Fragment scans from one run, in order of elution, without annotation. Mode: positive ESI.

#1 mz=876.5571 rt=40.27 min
Ion m/z,Abund
817.740,100
858.558,98
595.934,89
789.696,80
457.336,60
615.534,60
854.156,58
779.639,46
576.435,43
817.038,42
872.529,37
808.452,35
864.808,33
447.255,33

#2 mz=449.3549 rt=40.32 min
Ion m/z,Abund
309.132,100
308.127,58
141.156,42
431.429,37
142.102,33
290.171,32
291.117,28
393.185,20
289.316,15
307.288,14
85.119,14
143.048,12
99.100,11
432.217,10

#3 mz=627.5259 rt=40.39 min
Ion m/z,Abund
340.280,100
341.346,64
339.274,52
265.181,5
345.329,4
271.281,4
394.346,3
160.108,3
322.265,2
269.230,2
228.221,2

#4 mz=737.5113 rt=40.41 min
Ion m/z,Abund
601.599,100
475.330,64
301.233,40
455.228,34
319.328,32
265.250,31
263.206,30
583.567,25
303.258,23
245.185,23
321.340,17
457.395,17
155.046,17
210.961,16

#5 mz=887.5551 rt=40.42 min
Ion m/z,Abund
627.635,100
625.620,20
626.571,18
869.643,9
856.953,8
339.315,6
425.188,5
810.591,5
850.536,4
801.026,4
882.505,4
829.613,4
794.765,4
823.740,4

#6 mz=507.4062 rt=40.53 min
Ion m/z,Abund
489.400,100
451.192,61
490.308,36
277.195,17
396.960,15
463.280,13
471.496,12
465.329,12
311.665,12
475.431,10
363.009,10
297.172,10
271.096,10
338.051,9

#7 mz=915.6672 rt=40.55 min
Ion m/z,Abund
469.300,100
897.635,69
831.086,36
855.600,34
673.365,32
813.694,31
784.545,24
869.540,24
821.489,24
898.798,24
271.258,23
656.368,23
651.661,22
876.796,20

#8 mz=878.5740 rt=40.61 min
Ion m/z,Abund
793.997,100
287.036,85
819.682,71
818.066,57
844.579,52
832.779,52
507.833,50
513.434,48
710.284,48
861.599,47
619.845,46
716.420,44
205.125,44
541.122,43

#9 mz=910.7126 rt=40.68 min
Ion m/z,Abund
650.510,100
649.537,50
648.552,44
282.929,20
892.524,14
628.493,10
283.949,8
285.034,8
647.541,6
668.684,6
626.693,4
627.498,3
893.480,3
626.033,2

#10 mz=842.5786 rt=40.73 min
Ion m/z,Abund
824.722,100
838.555,57
786.566,39
184.075,38
671.605,30
463.259,21
407.207,20
264.160,19
826.368,19
487.279,16
415.359,16
383.159,16
416.427,16
751.404,15

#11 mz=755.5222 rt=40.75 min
Ion m/z,Abund
737.603,100
681.513,42
738.641,39
663.552,23
682.541,20
337.324,19
664.595,17
601.564,14
339.277,13
602.666,11
583.554,10
527.518,9
615.652,9
697.639,7

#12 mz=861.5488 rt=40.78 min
Ion m/z,Abund
523.481,100
843.157,88
699.463,82
700.622,56
579.135,48
789.568,43
689.672,42
660.308,31
350.178,24
619.218,22
519.588,19
633.137,16
832.143,16
601.775,13

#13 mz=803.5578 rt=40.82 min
Ion m/z,Abund
219.138,100
786.558,97
785.787,82
220.174,71
221.243,20
730.291,17
784.782,11
184.052,10
729.298,8
483.573,6
562.350,5
618.567,5
787.288,4
203.209,4

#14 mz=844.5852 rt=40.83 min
Ion m/z,Abund
659.604,100
788.489,70
672.586,66
826.599,43
732.542,17
827.558,15
184.105,10
264.282,9
502.548,8
520.620,8
650.514,8
507.267,8
626.408,6
812.631,5

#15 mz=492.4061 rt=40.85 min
Ion m/z,Abund
474.514,100
264.223,76
236.244,24
254.277,7
447.192,2

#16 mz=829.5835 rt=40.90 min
Ion m/z,Abund
184.073,100
219.174,64
185.077,14
806.484,5
478.873,4
122.079,4
327.927,4
192.103,3
184.982,3
381.385,3
509.073,3
666.951,3
234.900,3
147.888,3

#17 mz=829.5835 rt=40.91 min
Ion m/z,Abund
829.585,100
543.256,35
675.744,23
811.673,20
774.460,20
184.038,17
293.246,16
612.433,15
539.442,15
668.366,14
735.394,12
473.096,12
773.572,10
771.712,9

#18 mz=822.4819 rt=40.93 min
Ion m/z,Abund
604.339,100
804.554,76
763.560,51
484.387,24
483.034,21
459.330,21
460.300,16
724.663,16
386.236,15
810.458,10
650.613,9
518.616,8
466.347,8
805.494,7

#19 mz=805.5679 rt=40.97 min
Ion m/z,Abund
370.174,100
588.340,71
152.006,27
241.156,21
219.174,21
184.072,3

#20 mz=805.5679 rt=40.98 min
Ion m/z,Abund
588.359,100
370.153,48
241.107,7

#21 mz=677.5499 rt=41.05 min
Ion m/z,Abund
184.000,100
185.115,26
659.534,16
185.997,15
660.588,8
661.530,7
459.183,3
647.139,2

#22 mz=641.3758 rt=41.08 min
Ion m/z,Abund
623.552,100
581.402,87
595.621,69
605.521,63
195.036,63
583.510,61
624.930,60
571.473,56
597.487,37
441.350,35
598.851,35
359.357,29
349.229,28
468.531,27

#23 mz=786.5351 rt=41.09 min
Ion m/z,Abund
786.539,100
184.057,26
229.182,18
769.219,18
663.619,15
477.295,12
568.222,11
521.417,9
744.255,8
601.525,8
731.002,7
756.237,7
738.859,7
367.218,5

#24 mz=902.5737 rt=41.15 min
Ion m/z,Abund
842.681,100
817.469,48
717.583,48
469.355,45
815.615,42
845.546,39
849.880,36
665.370,27
534.190,24
760.728,24
562.386,24
848.717,23
743.535,23
860.640,23

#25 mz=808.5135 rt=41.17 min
Ion m/z,Abund
808.514,100
152.007,62
371.177,51
370.174,45
219.174,35
241.156,26
220.177,24
372.179,21
590.346,20
242.159,20
589.343,17
153.010,8
221.180,5
184.073,5

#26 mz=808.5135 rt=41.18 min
Ion m/z,Abund
590.398,100
589.396,80
371.160,43
370.167,37
372.188,19
588.420,19
241.136,8
242.181,6

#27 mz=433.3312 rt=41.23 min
Ion m/z,Abund
320.935,100
323.002,47
415.193,14
391.219,12
208.934,10
213.000,8
313.225,8
377.024,5
275.111,5
341.966,4
321.981,3

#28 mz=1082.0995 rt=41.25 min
Ion m/z,Abund
1065.186,100
919.365,99
1037.990,59
936.903,51
907.607,48
920.400,45
833.443,41
1008.653,40
599.424,35
1023.279,32
1021.706,29
1064.128,25
488.300,24
1035.363,21

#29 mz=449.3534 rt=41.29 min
Ion m/z,Abund
142.137,100
291.245,92
141.185,87
309.164,63
308.279,34
431.370,14
99.106,11
289.191,10
320.063,9
149.031,7
370.363,7
415.493,6
168.945,6
219.138,5

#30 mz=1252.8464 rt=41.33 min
Ion m/z,Abund
1051.703,100
1109.599,93
1166.311,81
604.434,52
1193.737,51
883.860,50
1068.912,48
1091.628,47
1171.062,46
699.769,44
641.508,43
981.410,41
706.479,39
1203.532,31

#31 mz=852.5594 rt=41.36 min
Ion m/z,Abund
835.139,100
634.543,80
793.488,73
792.824,45
416.152,45
667.545,41
492.569,38
590.218,37
690.417,36
798.218,34
754.636,34
848.609,33
689.262,33
833.887,25

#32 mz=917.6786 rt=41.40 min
Ion m/z,Abund
881.673,100
917.680,97
899.491,64
675.518,49
637.267,44
470.402,42
471.428,34
900.608,32
857.542,31
657.725,24
716.655,23
797.551,18
469.343,13
901.445,11

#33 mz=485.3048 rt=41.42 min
Ion m/z,Abund
485.298,100
211.175,24
467.238,20
361.226,11
426.359,11
221.191,7
468.105,6
465.221,3

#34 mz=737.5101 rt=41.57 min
Ion m/z,Abund
475.315,100
601.582,15
339.283,13
583.605,11
245.222,11
476.339,10
455.297,9
602.620,9
319.346,9
301.254,9
210.988,6
584.656,6
263.246,6
265.213,6

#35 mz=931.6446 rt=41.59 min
Ion m/z,Abund
287.053,100
667.646,27
895.666,25
288.030,20
689.443,19
671.596,17
913.560,13
849.817,11
903.623,11
649.509,9
811.603,9
669.613,9
786.566,8
585.463,8

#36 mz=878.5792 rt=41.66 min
Ion m/z,Abund
184.073,100
791.460,36
286.990,35
509.202,8
451.659,6
517.508,5
359.996,5
850.886,5
481.778,5
499.677,5
770.708,5
493.741,4
366.917,4
414.686,4

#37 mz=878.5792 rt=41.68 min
Ion m/z,Abund
791.552,100
819.823,98
861.683,66
793.484,48
732.590,46
820.706,39
287.070,38
679.637,29
860.395,28
696.458,26
759.655,20
387.176,19
587.370,19
653.480,18

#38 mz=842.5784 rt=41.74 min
Ion m/z,Abund
262.253,100
184.073,28
280.263,13
250.254,11
518.490,10
216.247,3
717.844,3
777.207,3
221.781,3
623.841,3
140.891,3
159.947,3
148.025,3
158.141,3

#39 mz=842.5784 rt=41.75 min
Ion m/z,Abund
500.492,100
518.663,69
680.641,68
262.162,52
824.810,11
502.984,10
783.526,8
250.255,7
801.332,4
825.737,4
638.803,4
622.462,4
582.721,3
804.907,3

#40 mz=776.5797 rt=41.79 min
Ion m/z,Abund
522.482,100
759.454,44
758.622,29
226.253,22
748.366,16
454.428,15
251.190,15
703.008,13
462.415,13
713.502,10
733.768,9
717.357,8
504.480,7
238.205,6

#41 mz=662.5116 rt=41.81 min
Ion m/z,Abund
184.034,100
644.876,5
265.179,5
646.668,2
605.366,2

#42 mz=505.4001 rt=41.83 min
Ion m/z,Abund
496.654,100
283.138,29
375.193,25
300.361,16
445.349,16
408.253,12
487.399,5

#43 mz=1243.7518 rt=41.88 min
Ion m/z,Abund
1226.025,100
1075.352,44
1223.226,42
1098.680,31
1183.213,30
884.733,30
441.424,27
780.807,27
1123.873,26
1013.902,26
929.649,25
1152.080,25
1175.674,25
1125.993,25

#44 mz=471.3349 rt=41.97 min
Ion m/z,Abund
471.335,100
330.175,24
329.173,11
331.178,9
171.005,6
172.008,2
411.314,2
189.014,2
361.802,1
199.101,1
355.285,1
220.768,1
244.036,1
158.841,1

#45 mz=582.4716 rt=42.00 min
Ion m/z,Abund
564.560,100
526.310,39
537.990,19
313.253,17
565.376,17
470.282,17
540.437,13
438.427,11
283.265,11
359.345,11
512.514,8
358.657,8
355.317,8
552.503,8

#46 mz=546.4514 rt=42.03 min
Ion m/z,Abund
529.391,100
528.327,49
441.343,23
447.346,19
345.253,15
346.174,14
406.127,12
518.431,12
405.322,9
347.365,7
449.966,7
330.269,7
343.130,6
291.248,5

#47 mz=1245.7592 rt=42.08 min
Ion m/z,Abund
1227.560,100
973.612,62
920.354,59
1101.590,57
1144.289,56
547.282,55
1201.349,51
927.460,51
846.375,48
751.457,45
1207.827,45
1104.423,42
1169.518,42
750.672,41

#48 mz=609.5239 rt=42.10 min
Ion m/z,Abund
281.152,100
355.007,89
369.278,39
263.180,36
225.197,33
367.326,32
293.235,29
155.192,24
141.133,17
591.541,14
239.085,14
169.124,14
171.129,13
485.550,13

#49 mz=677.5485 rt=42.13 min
Ion m/z,Abund
184.073,100
185.077,28
186.077,13

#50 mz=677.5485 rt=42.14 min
Ion m/z,Abund
184.006,100
185.016,31
659.655,20
186.022,14

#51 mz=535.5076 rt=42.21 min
Ion m/z,Abund
475.009,100
263.244,55
281.288,50
491.235,37
225.245,31
518.329,27
475.925,25
285.242,23
295.299,22
323.179,20
517.566,20
524.103,19
415.288,16
416.870,15

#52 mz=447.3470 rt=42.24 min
Ion m/z,Abund
289.092,100
141.080,60
307.158,29
99.105,11
85.112,9
149.016,3

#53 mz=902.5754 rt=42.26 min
Ion m/z,Abund
884.651,100
839.594,79
844.456,76
886.074,62
859.549,57
883.930,54
870.383,46
845.803,45
353.132,41
817.634,37
313.377,36
854.422,35
749.416,35
842.513,34

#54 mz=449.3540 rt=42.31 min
Ion m/z,Abund
290.148,100
291.208,98
142.099,75
141.104,72
308.180,44
289.208,43
309.243,30
85.085,16
143.188,14
307.303,6
149.008,6
100.126,6
173.143,4
150.105,3

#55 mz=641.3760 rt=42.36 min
Ion m/z,Abund
517.482,100
623.518,72
560.434,70
632.471,44
364.688,38
598.465,37
567.471,34
583.386,33
624.578,32
227.138,31
543.254,31
625.440,27
195.034,26
536.477,26

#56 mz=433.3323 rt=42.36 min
Ion m/z,Abund
98.984,100
210.950,21
208.953,18
149.023,7
320.918,4
322.916,2
212.946,2

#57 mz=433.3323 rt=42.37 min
Ion m/z,Abund
320.952,100
289.134,39
313.308,37
343.996,34
351.097,28
321.937,26
373.231,24
415.347,24
387.464,21
148.967,19
323.097,19
274.284,17
307.011,17
319.125,12

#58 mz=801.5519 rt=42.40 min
Ion m/z,Abund
184.090,100
704.399,56
728.579,51
481.661,47
741.722,41
742.578,38
185.103,34
703.591,30
738.467,30
784.023,25
719.566,20
305.981,13
552.319,8

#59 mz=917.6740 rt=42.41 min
Ion m/z,Abund
470.314,100
469.309,59
471.329,57
611.290,9
286.984,6
675.641,5
899.518,3
657.483,3
900.445,3
363.343,3

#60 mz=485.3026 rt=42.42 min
Ion m/z,Abund
467.316,100
468.444,63
427.390,49
439.295,37
425.433,34
257.287,32
318.268,29
339.411,28
449.715,24
466.217,21
353.297,20
429.205,19
455.717,18
253.226,17

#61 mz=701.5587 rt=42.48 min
Ion m/z,Abund
642.567,100
701.566,82
518.495,46
683.237,44
184.064,33
641.934,17
449.722,13
683.888,12
364.309,9
289.205,7
639.611,6
622.770,6
460.433,5
659.465,5

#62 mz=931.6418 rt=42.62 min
Ion m/z,Abund
931.632,100
286.946,69
671.556,23
287.947,23
913.768,20
689.571,18
648.245,16
913.030,13
674.417,13
289.032,11
868.634,10
914.454,9
768.613,9
741.475,8

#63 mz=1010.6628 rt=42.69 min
Ion m/z,Abund
992.754,100
848.551,22
993.664,21
951.720,17
666.647,10
830.508,9
668.694,8
667.518,7
488.441,7
524.470,7
563.503,6
973.636,6
950.374,6
948.231,6

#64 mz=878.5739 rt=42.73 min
Ion m/z,Abund
819.581,100
860.578,87
791.504,81
823.948,37
576.584,31
842.622,31
818.569,30
820.520,29
780.263,26
738.560,25
309.245,23
822.602,21
618.768,20
643.213,19

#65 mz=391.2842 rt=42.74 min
Ion m/z,Abund
279.122,100
148.998,78
113.150,38
261.008,18
167.047,15
305.259,6
258.784,3
374.090,3
332.054,3
331.357,3
373.431,2
246.027,2

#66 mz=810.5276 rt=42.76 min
Ion m/z,Abund
751.655,100
184.104,59
792.725,40
722.502,39
793.506,37
753.952,34
706.941,28
574.206,22
613.533,20
627.599,20
571.520,20
764.639,18
505.742,18
457.412,17

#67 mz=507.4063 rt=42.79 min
Ion m/z,Abund
251.215,100
285.001,71
191.132,53
477.530,44
419.256,44
489.002,43
156.846,40
463.282,37
433.062,32
387.356,31
416.293,18

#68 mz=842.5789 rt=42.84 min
Ion m/z,Abund
262.252,100
184.073,78
280.263,14
264.268,13
250.252,10
518.491,9
502.495,5
305.978,4
521.271,4
586.237,3
735.426,3
100.139,3
421.769,3
143.813,3

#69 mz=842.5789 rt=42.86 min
Ion m/z,Abund
518.491,100
500.610,66
262.247,40
724.043,21
744.726,19
824.535,18
798.333,15
680.956,15
837.489,11
823.863,11
546.490,10
810.650,10
780.272,9
262.989,9

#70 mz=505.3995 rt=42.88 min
Ion m/z,Abund
487.294,100
416.129,35
420.851,24
174.089,15
476.271,13
445.294,8
271.297,5

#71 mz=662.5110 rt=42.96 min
Ion m/z,Abund
184.006,100
644.592,5
645.519,4
398.210,2
619.523,2

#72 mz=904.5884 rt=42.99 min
Ion m/z,Abund
286.990,100
184.073,22
447.348,9
118.072,7
525.292,6
293.314,6
361.199,6
542.571,6
137.991,5
263.897,5
399.185,5

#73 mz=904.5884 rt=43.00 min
Ion m/z,Abund
844.682,100
886.741,93
287.010,80
868.568,78
846.296,73
769.942,44
817.399,44
819.657,39
724.657,33
887.866,31
840.354,29
758.203,28
842.573,27
820.629,26

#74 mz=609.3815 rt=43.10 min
Ion m/z,Abund
591.565,100
355.153,38
549.326,16
483.468,16
590.634,15
553.360,10
281.174,9
600.228,9
509.558,7
267.173,7
357.115,6
328.197,6
601.856,6
184.047,5

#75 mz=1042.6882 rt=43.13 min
Ion m/z,Abund
1024.196,100
811.007,80
1005.396,67
945.585,64
871.677,42
676.460,39
955.736,34
1004.169,32
686.294,26
813.572,26
732.920,25
498.351,25
657.291,23
983.858,20

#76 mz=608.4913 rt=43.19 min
Ion m/z,Abund
590.610,100
526.494,34
591.633,19
482.485,17
466.408,16
341.231,9
552.297,8
544.329,8
509.583,7
352.339,7
355.425,7
491.474,6
328.368,5
304.290,5

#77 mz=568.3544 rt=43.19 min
Ion m/z,Abund
228.955,100
269.958,70
427.405,60
287.968,46
509.268,27
221.096,25
163.018,20
428.123,18
281.058,17
238.951,15
177.033,12
104.107,12
270.957,11
426.400,10

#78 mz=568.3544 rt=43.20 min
Ion m/z,Abund
428.148,100
550.425,35
568.358,32
427.497,13
269.909,7
549.494,6
287.847,4
162.999,3
507.229,3
509.305,3
220.006,3
426.400,3
551.376,2
429.224,2

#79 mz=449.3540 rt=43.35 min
Ion m/z,Abund
291.162,100
290.113,90
142.102,46
289.159,45
309.230,27
308.192,14
85.116,14
99.031,14
143.154,12
307.284,6
431.255,5
403.481,3
391.317,3
150.005,3

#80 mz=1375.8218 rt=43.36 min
Ion m/z,Abund
1358.085,100
1048.830,52
1318.844,40
641.588,34
1013.415,31
680.449,30
653.465,30
1276.901,28
1359.659,25
932.471,25
701.506,23
1331.500,23
1176.984,22
1033.434,22

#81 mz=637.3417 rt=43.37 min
Ion m/z,Abund
637.342,100
184.073,55
431.175,26
581.241,16
605.315,11
367.203,10
185.077,10
525.179,9
311.141,6
541.345,5
393.087,5
429.219,4
281.130,4
337.193,4

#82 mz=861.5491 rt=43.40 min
Ion m/z,Abund
505.245,100
843.717,88
699.540,65
661.444,62
678.697,34
633.426,24
660.386,20
523.363,20
443.362,19
632.369,16
605.263,15
816.895,14
813.502,14
815.341,14

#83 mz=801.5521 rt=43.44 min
Ion m/z,Abund
801.548,100
783.657,79
184.057,65
742.473,58
758.317,56
497.350,27
741.677,27
184.983,23
450.472,21
522.427,21
337.190,20
660.712,20
791.861,19
745.446,18

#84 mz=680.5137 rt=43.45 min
Ion m/z,Abund
184.073,100
185.077,27
186.077,13
125.000,3

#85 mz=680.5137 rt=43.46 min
Ion m/z,Abund
184.010,100
186.099,23
595.366,15
673.192,14
663.646,14
185.102,12
671.524,11
360.173,9
424.347,9
585.087,7
492.520,7
396.330,5
500.601,5
480.375,5

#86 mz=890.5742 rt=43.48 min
Ion m/z,Abund
286.998,100
872.698,37
672.267,32
803.656,27
608.255,24
854.378,18
830.564,17
629.583,16
288.011,16
855.806,14
514.495,13
776.690,13
750.390,12
841.015,12

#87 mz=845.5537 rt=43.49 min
Ion m/z,Abund
264.268,100
265.271,60
507.247,21
184.073,12
282.279,12
459.247,12
252.268,11
505.518,7
521.512,7
253.270,7
339.289,6
489.238,6
283.282,6
441.237,6

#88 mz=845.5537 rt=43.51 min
Ion m/z,Abund
521.605,100
827.606,89
503.516,79
264.221,70
507.241,54
265.278,42
502.531,32
459.220,31
520.674,27
505.548,27
683.617,13
489.086,11
628.357,11
491.520,10

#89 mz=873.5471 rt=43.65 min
Ion m/z,Abund
873.558,100
855.546,73
613.668,38
688.619,28
283.021,24
757.682,23
591.658,22
828.600,20
184.115,18
631.539,17
838.859,17
786.386,16
637.327,15
611.701,14

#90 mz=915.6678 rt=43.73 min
Ion m/z,Abund
469.399,100
897.679,20
655.815,5
898.653,4
714.656,4
700.370,4
799.784,4
899.504,3
773.197,3
612.126,3
855.951,3
771.404,3
673.601,3
652.314,3

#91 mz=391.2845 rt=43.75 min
Ion m/z,Abund
391.281,100
373.372,44
181.147,32
333.277,27
374.261,27
293.175,26
334.166,26
195.106,25
299.374,20
307.995,11
171.109,8

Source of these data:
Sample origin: Homo sapiens
Instrument: LTQ Orbitrap Velos
Time: 36 h
Method: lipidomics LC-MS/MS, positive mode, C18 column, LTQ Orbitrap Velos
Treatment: mock infection
Strain: Calu-3
Material: cultured lung cells, lipid extract
Extract: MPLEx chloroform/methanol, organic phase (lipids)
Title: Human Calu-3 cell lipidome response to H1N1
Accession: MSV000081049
